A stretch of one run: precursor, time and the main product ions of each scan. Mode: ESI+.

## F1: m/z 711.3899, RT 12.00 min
Mass      Relative
653.2685  999
643.2953  770
626.3284  620
694.3138  533
587.4540  487
629.0645  316
651.1827  259
655.4124  235
693.4072  199
652.2017  193
635.5485  193
627.3089  152
630.1686  144
567.6140  122
667.0905  110
624.3350  95
682.1374  76
653.9651  72
588.2454  70
459.1105  70
625.4553  70
666.1918  70
685.1618  68
499.0519  61
606.0223  60
527.8666  59
613.5097  56
425.3149  55

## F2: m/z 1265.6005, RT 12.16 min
Mass      Relative
644.2963  999
643.2935  602
645.2996  578
509.1670  53
565.2331  31
617.6581  24
892.3649  21
204.8984  21
673.6619  21
449.2191  21

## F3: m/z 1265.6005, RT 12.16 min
Mass      Relative
644.3465  999
643.3786  648
645.3267  579

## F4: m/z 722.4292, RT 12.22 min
Mass      Relative
705.4411  999
621.2291  342
184.1920  213
665.0803  171
659.3932  123
662.3232  119
638.0552  119
471.2841  99
700.4211  97
678.4441  94
623.1821  85
639.2863  77
679.2781  75
677.4289  71
706.0517  67
626.5207  64
637.2544  62
716.9656  60
620.3442  59
445.4213  59
624.5268  56
680.1896  56
703.7711  51
661.1949  50
702.2506  47
685.6703  46
309.2370  43
634.8540  42

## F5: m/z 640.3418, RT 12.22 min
Mass      Relative
623.3761  999
584.3709  115
434.2126  107
433.2240  74
559.0420  37
555.1535  35
585.3611  26
581.1702  25
596.9983  21
542.5541  20

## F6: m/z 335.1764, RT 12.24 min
Mass      Relative
279.1400  999
243.1968  567
271.2189  339
223.1118  209
277.1435  130
213.2568  70
281.1830  69
193.1303  55
205.2289  46
215.1988  46
283.2331  41
305.2346  38
253.3058  30
280.1003  25
231.2664  24

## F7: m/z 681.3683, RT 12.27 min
Mass      Relative
622.4245  999
621.3092  391
681.3760  246
596.2649  245
563.0069  134
623.6168  126
496.4364  121
639.3694  114
640.3224  110
457.1313  106
508.5832  103
638.4306  93
577.5746  85
263.1501  82
439.2532  81
145.0903  81
654.9606  79
600.1404  79
520.8660  75
671.7254  75
591.7437  74
556.5502  67
533.1725  62
599.1628  55
487.1893  49
489.5776  46
409.3777  44
264.3053  37

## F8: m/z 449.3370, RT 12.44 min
Mass      Relative
431.1979  999
366.8044  461
364.9557  338
390.8965  313
363.9651  276
284.9162  260
290.2013  249
128.9106  244
432.1772  239
433.1632  237
413.4689  227
390.1248  222
391.7355  215
405.9259  211
389.0869  189
408.0042  177
291.1855  170
313.2528  164
211.0141  164
221.1400  163
353.3266  160
237.1132  143
414.2082  134
349.1992  133
368.0362  127
141.1390  118
361.4377  112
309.2977  108

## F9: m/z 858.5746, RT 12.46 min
Mass      Relative
720.6470  999
504.2611  652
503.1401  509
480.2687  146
771.5352  134
773.4284  109
479.2513  108
776.3935  103
840.6446  85
673.7451  82
802.3987  78
833.1325  77
777.3253  75
522.4361  65
800.5404  60
797.5607  58
455.1669  54
801.2626  51
799.7031  51
516.5279  50
590.5918  50
774.1358  49
769.5375  48
528.1137  47
828.5715  47
640.5314  45
831.9517  44
744.8156  40

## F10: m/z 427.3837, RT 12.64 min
Mass      Relative
409.3320  999
408.3478  741
258.1999  217
230.1493  208
286.2177  197
218.1580  194
232.1888  186
231.1613  180
216.1555  169
259.1691  141
285.2126  141
229.1494  135
217.1644  123
177.1612  119
191.1757  119
188.1214  118
370.3028  115
287.2725  113
202.1282  111
187.1106  110
192.1528  109
371.3387  109
384.3253  108
178.1376  107
215.1365  106
233.2149  105
356.3302  103
190.1803  102

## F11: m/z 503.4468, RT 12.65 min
Mass      Relative
503.4454  999
485.4686  737
486.5194  676
421.1536  500
494.7446  351
444.6734  317
443.0067  174
446.1705  148
488.0605  145
336.2617  137
320.7723  132
315.0930  128
408.6508  127
467.9211  119
372.2657  105
426.3654  102
445.3463  99
435.1379  91
284.0867  90
251.2015  85
281.0530  84
418.0886  77
441.0385  71
387.2833  70
129.0844  66
227.1034  64
223.1104  62
464.3167  57

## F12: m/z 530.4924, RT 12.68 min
Mass      Relative
425.5152  999
445.4045  740
470.2230  569
513.2656  460
472.8711  454
512.4321  432
449.1558  418
191.1850  370
231.1342  334
472.1460  267
149.0716  241
471.2839  226
486.4728  215
229.2030  211
366.1573  202
341.3585  201
372.0919  199
273.3144  197
163.1536  194
444.5374  192
121.0920  188
373.4563  178
189.0820  170
261.0831  169
465.2523  167
175.0964  165
510.0963  165
203.2148  142

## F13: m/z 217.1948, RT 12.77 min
Mass      Relative
161.0714  999
175.1503  858
109.1270  729
158.1083  700
147.1811  690
189.2133  637
135.1711  321
199.1578  270
119.1261  202
176.1300  194
123.1607  172
173.1523  161
155.1456  105
111.1421  77
159.0245  75

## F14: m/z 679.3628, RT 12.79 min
Mass      Relative
662.5454  999
621.2565  449
661.5226  334
597.2778  260
620.1907  140
595.0002  128
618.1418  128
635.1921  106
327.1840  93
594.0612  88
637.4152  86
622.1636  86
619.2585  83
184.0018  81
597.9646  74
543.3655  73
526.2920  66
633.3044  62
538.5026  61
496.2944  58
611.6215  57
631.5511  52
581.8616  52
583.4341  48
519.3622  47
515.2951  46
507.9503  46
573.4097  45

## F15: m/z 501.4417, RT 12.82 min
Mass      Relative
484.2120  999
483.3604  778
343.1746  757
415.9808  726
442.1414  578
444.2919  573
457.4286  572
443.2059  504
340.3388  398
263.2291  385
493.3381  346
466.3415  329
481.9022  321
420.6959  306
356.8514  237
312.1207  206
419.1375  187
474.1085  187
445.2838  166
154.0376  132
429.3994  128

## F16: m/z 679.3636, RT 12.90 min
Mass      Relative
662.5390  999
661.4280  520
184.0822  377
621.2317  229
594.3641  229
394.2539  175
611.2518  121
635.1750  116
622.3835  107
581.4395  99
648.8842  90
623.4657  88
512.3416  84
597.0470  81
511.0456  80
619.5275  76
595.0791  75
406.2626  69
525.3702  68
529.3363  68
549.4084  62
620.2696  61
670.9308  53
660.2826  53
494.0913  52
588.4738  52
561.3047  51
292.2267  50

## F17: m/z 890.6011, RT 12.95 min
Mass      Relative
509.2184  999
510.2811  882
487.2377  815
488.1771  611
511.3610  208
872.5217  150
505.3101  135
816.5587  133
873.4879  94
489.3668  82
868.0711  81
507.2878  80
506.3058  76
806.4503  70
625.7118  67
486.5165  65
809.2919  62
832.9819  62
830.1335  58
831.7001  57
608.2779  57
718.6244  54
527.3288  54
363.2856  48
745.6282  43
808.2260  42
788.7462  39
485.3316  38

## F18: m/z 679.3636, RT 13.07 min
Mass      Relative
184.0787  999
662.4796  699
661.6634  383
597.1349  307
660.5703  173
621.2921  134
185.1303  114
597.7642  104
670.0768  96
503.1506  95
636.1912  94
594.5167  88
611.1135  79
507.9936  77
595.1345  76
526.2002  72
670.9374  70
620.0533  68
647.3295  64
637.1712  63
618.5750  63
199.1326  60
637.8320  54
409.0034  53
536.6808  53
501.3033  51
596.0842  46
644.2966  43

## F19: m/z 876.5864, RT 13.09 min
Mass      Relative
286.9269  999
858.6637  318
791.4613  311
816.3844  295
509.0544  281
795.3349  267
789.4464  166
794.5050  160
475.2601  152
807.5720  144
792.2043  136
833.2051  127
817.5848  120
846.7450  117
658.4188  104
802.1606  103
738.6203  98
489.2240  88
868.3238  86
840.6077  85
859.4886  83
790.4521  77
818.3811  76
483.1499  75
732.6157  73
569.7869  72
691.7558  71
401.1207  70

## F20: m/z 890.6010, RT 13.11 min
Mass      Relative
510.2057  999
509.2014  959
266.0034  755
488.2204  455
487.2169  413
512.2213  326
168.0270  281
389.1238  208
529.2286  208
543.9417  189
109.0599  182
332.9573  182
190.1032  180
140.8704  171

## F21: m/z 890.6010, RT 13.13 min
Mass      Relative
507.2696  999
505.1665  943
873.5756  571
510.2094  502
487.1956  343
512.2773  302
511.1402  297
509.2394  295
489.2150  201
485.1968  180
488.0644  161
625.4534  152
831.2220  83
872.4272  83
486.2333  74
745.5356  71
847.1282  69
846.0480  68
806.2491  64
265.9798  61
409.1395  57
647.6330  56
513.2751  53
652.9971  49
833.3699  46
858.4587  44
853.3441  43
387.2003  43

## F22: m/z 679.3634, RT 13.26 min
Mass      Relative
662.4812  999
183.9909  636
661.4161  362
593.9828  127
185.1493  118
620.9575  115
619.9226  107
635.0601  106
596.9127  97
618.8832  81
592.5840  66
315.1900  63
518.4798  61
552.9604  56
566.4143  54
255.7665  51
556.1747  51
643.3572  44
659.4720  43
507.3965  42
670.5114  40
573.3785  38
292.0440  37
401.1559  36
611.2664  35
477.2505  34
603.7490  31
649.2783  30

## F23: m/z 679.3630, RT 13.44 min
Mass      Relative
662.5789  999
661.7426  686
183.9895  434
621.2555  235
660.9631  188
671.1944  172
605.5176  134
619.4835  122
597.2711  111
185.0561  111
664.1121  105
652.6600  97
595.1797  96
359.2289  82
594.2374  80
566.4226  65
291.1708  65
644.4604  60
516.8467  60
573.2957  57
656.7181  56
645.7145  55
421.3822  52
646.3391  51
585.2695  49
561.8553  48
659.1747  48
414.1801  46

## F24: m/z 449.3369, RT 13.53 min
Mass      Relative
431.3622  999
391.2491  422
432.3871  394
389.1393  316
433.0405  296
291.1766  282
390.2845  268
413.1026  227
393.2157  219
237.1573  208
363.7805  172
405.1519  166
100.1011  162
438.1518  152
417.3432  150
430.7241  143
368.0479  140
404.2330  133
142.1284  131
251.2530  128
408.2809  126
289.2286  124
239.1831  120
441.4386  119
422.5046  119
378.0594  116
392.2593  112
254.0818  107

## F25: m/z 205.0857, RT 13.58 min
Mass      Relative
205.0892  999
149.1322  536
178.9604  454
162.1269  415
181.1865  349
151.8773  329
172.1208  319
99.9797   311

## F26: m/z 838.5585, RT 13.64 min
Mass      Relative
838.5511  999
653.6570  769
509.1805  587
693.5250  585
437.2800  533
779.6896  482
620.4369  482
602.3636  403
782.5687  338
820.6935  259
821.5775  201
402.2300  200
692.5831  177
691.5198  159
780.7142  157
751.5346  149
287.0151  147
829.9160  144
757.2456  113
546.2000  106
184.1243  102
283.3456  102
797.1521  90
778.0950  86
435.5032  84
603.5438  82
761.9823  79
604.2965  77

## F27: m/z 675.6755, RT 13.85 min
Mass      Relative
184.0734  999
195.0029  444
185.0770  281
481.4607  171
186.0777  130
338.3407  28
321.3154  21

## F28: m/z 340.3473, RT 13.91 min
Mass      Relative
323.3483  999
305.3400  448
322.3264  135
304.3781  70
270.2826  32
284.3255  30
255.2600  24
242.2419  22
150.1434  22
228.2150  21
227.2217  20

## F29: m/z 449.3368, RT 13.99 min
Mass      Relative
431.4143  999
364.1514  397
381.0578  391
391.2197  266
393.3508  262
367.0501  228
365.1007  205
291.1320  202
307.2791  174
368.0544  170
285.1472  167
290.2183  166
433.1847  164
415.3467  163
413.2788  149
375.4534  147
424.0208  136
279.1976  133
389.1064  132
309.2862  130
141.0798  130
325.2931  126
297.3090  121
432.4755  115
163.1284  112
295.2384  105
331.2838  98
389.9100  94

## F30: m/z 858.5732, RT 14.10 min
Mass      Relative
673.5395  999
773.3594  246
771.4501  193
598.4698  137
784.4854  116
799.4300  115
798.4568  108
640.2318  84
800.3225  71
840.3889  71
739.4138  69
597.4811  65
472.0951  61
778.3768  59
738.4813  56
802.5629  53
801.0435  52
551.2966  50
596.3012  43
516.7692  43
572.3710  42
605.3169  39
575.1409  39
713.3696  39
505.1964  38
715.4481  38
772.4034  37
814.9924  37

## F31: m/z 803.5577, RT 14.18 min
Mass      Relative
219.1642  999
220.1735  829
786.3159  539
221.1586  183
730.4866  82
203.1237  72
784.7256  52
729.7385  50
204.1135  47
561.3047  28
562.2670  22

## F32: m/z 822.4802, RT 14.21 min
Mass      Relative
766.4671  999
604.2845  447
763.5643  103
548.2767  99
386.1727  57
804.5493  36
518.2885  25
762.4030  23

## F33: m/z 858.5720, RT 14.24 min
Mass      Relative
673.4904  999
640.2237  600
822.4744  278
858.5613  252
738.4589  203
773.8804  184
799.6459  167
596.4764  160
422.1671  158
773.2678  155
604.3373  153
806.8788  152
840.3171  143
778.5210  141
798.7856  137
841.6159  132
598.6028  128
771.5947  111
482.3251  92
776.4526  92
832.9427  86
790.2891  78
622.4285  75
597.4780  74
843.8691  70
498.2751  62
284.0006  61
506.2206  60

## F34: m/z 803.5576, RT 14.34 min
Mass      Relative
219.2026  999
220.1800  781
786.3369  555
221.1736  173
730.4036  126
203.1064  74
204.1451  63
784.8345  46
729.4313  40
561.3766  28
618.4236  21

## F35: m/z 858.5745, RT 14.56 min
Mass      Relative
673.5264  999
598.6156  210
282.9681  208
799.6811  159
361.2070  147
576.6105  135
773.5215  92
840.5064  82
717.5616  73
597.6395  69
505.3497  66
696.4740  59
774.4487  58
508.5279  53
771.4875  51
776.3238  51
651.6455  46
822.4337  42
575.5438  41
739.6436  40
616.6641  38
657.5436  36
800.6299  36
618.3319  36
284.0675  34
574.4428  31
572.3499  30
472.0941  29

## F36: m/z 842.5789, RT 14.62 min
Mass      Relative
184.0729  999
512.2188  377
465.1206  306
456.2149  294
124.8349  292
407.2366  285
342.9965  282
210.9426  274
381.3094  269
104.9240  267
134.1099  266
151.9455  249
219.7523  246

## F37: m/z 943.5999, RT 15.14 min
Mass      Relative
639.2751  999
625.5341  852
319.0677  543
638.4351  401
701.4418  212
883.5546  180
925.7432  168
683.5550  122
927.0740  113
323.0159  112
318.1823  107
478.2583  107
637.3422  82
601.7541  80
718.4619  75
250.9593  66
785.7165  58
661.1095  57
780.5487  53
418.8667  52
627.6343  51
521.0356  50
867.5944  46
602.3638  46
477.1407  45
885.7046  44
369.1177  43
499.2469  41

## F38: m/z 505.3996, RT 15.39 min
Mass      Relative
497.1224  999
487.4713  738
488.2801  718
505.3945  573
329.2910  435
475.7476  315
421.2526  231
448.7880  228
489.0565  215
461.3594  213
478.2806  202
446.2780  197
123.1120  186
250.2822  174
407.4346  156
462.3059  125
384.3799  105
450.1075  98
323.2553  97
365.2566  93
311.2152  89
371.2538  84
419.2697  80
353.1028  61
377.2652  53
460.5063  42
372.9328  41

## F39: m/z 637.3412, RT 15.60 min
Mass      Relative
431.1391  999
375.0657  428
367.1433  131
353.1238  57
311.1827  44
417.0913  42
385.1774  42
337.1378  42
581.2651  34
297.0560  30
281.0894  24
319.0139  21

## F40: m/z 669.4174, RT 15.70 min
Mass      Relative
308.1679  999
309.2102  529
362.3458  370
651.4754  242
361.2512  211
611.4292  177
571.5782  90
210.2106  37
593.4549  31
441.3585  28
211.0878  24
528.5260  23
557.4495  22

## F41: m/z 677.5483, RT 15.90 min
Mass      Relative
184.0734  999
185.0771  295
186.0778  135

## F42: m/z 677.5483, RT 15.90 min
Mass      Relative
184.0231  999
185.0120  312
186.0513  133
659.5971  105

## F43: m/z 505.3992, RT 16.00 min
Mass      Relative
487.3136  999
497.1083  422
488.4418  378
444.5064  366
305.1841  363
497.7459  351
447.3131  323
365.3756  285
273.3076  274
250.2689  270
445.3320  250
457.5444  204
198.9839  196
431.4225  192
363.0108  191
211.9958  184
397.4329  184
407.1451  143
421.2538  137
477.3219  132
183.9335  126
262.2132  125
489.3524  124
473.4235  105
362.0018  75
313.2870  72
448.5354  72
438.3195  68

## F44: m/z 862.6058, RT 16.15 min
Mass      Relative
677.5543  999
804.5130  310
777.6103  147
726.5643  95
802.4396  61
803.5269  49
775.5958  42
786.4222  36
606.1356  31
476.3505  30
810.5996  28
723.4748  25
602.4709  23
773.1506  23
844.6315  23
576.2241  22
550.3456  20
805.6465  20

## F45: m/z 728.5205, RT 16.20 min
Mass      Relative
184.0806  999
669.4924  696
668.5002  323
545.4894  119
544.4875  61
667.5181  26
543.6157  24

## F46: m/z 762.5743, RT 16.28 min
Mass      Relative
704.5059  999
621.4282  980
577.5009  430
576.4908  71
575.4902  65
184.0877  62
703.8692  55
702.7806  27
732.3992  24
723.5768  24
733.1020  24
563.5681  22

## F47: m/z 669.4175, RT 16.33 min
Mass      Relative
571.5042  999
611.3881  694
549.5900  157
545.5466  82
544.6262  43
308.6830  33
568.6196  24
651.5193  22
623.5593  21
314.9227  20

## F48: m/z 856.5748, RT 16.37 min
Mass      Relative
183.9806  999
769.4998  264
184.9972  246
186.0575  91
266.0299  83
798.5690  65
591.4708  48
613.5483  40
671.5511  37
758.6049  24

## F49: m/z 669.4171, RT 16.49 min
Mass      Relative
571.4480  999
611.3126  554
545.4658  188
651.6050  109
649.7081  87
549.5910  74
283.3120  63
544.4720  59
613.6622  50
562.4606  46
433.2865  45
626.4721  42
362.2783  35
611.9595  30
522.5175  26
642.4610  26
543.3525  22

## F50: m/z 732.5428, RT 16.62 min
Mass      Relative
183.9986  999
184.9977  272
185.9852  106

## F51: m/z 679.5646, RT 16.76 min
Mass      Relative
184.0734  999
185.0770  286
186.0778  136

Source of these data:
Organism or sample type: Homo sapiens
MS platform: LTQ Orbitrap Velos
Material: cultured cells (lipid extract)
Time: 48 h post infection
Strain: Huh7 cell line
Treatment: Zika virus infection
Method: positive ion mode lipidomics, LC-MS/MS
Data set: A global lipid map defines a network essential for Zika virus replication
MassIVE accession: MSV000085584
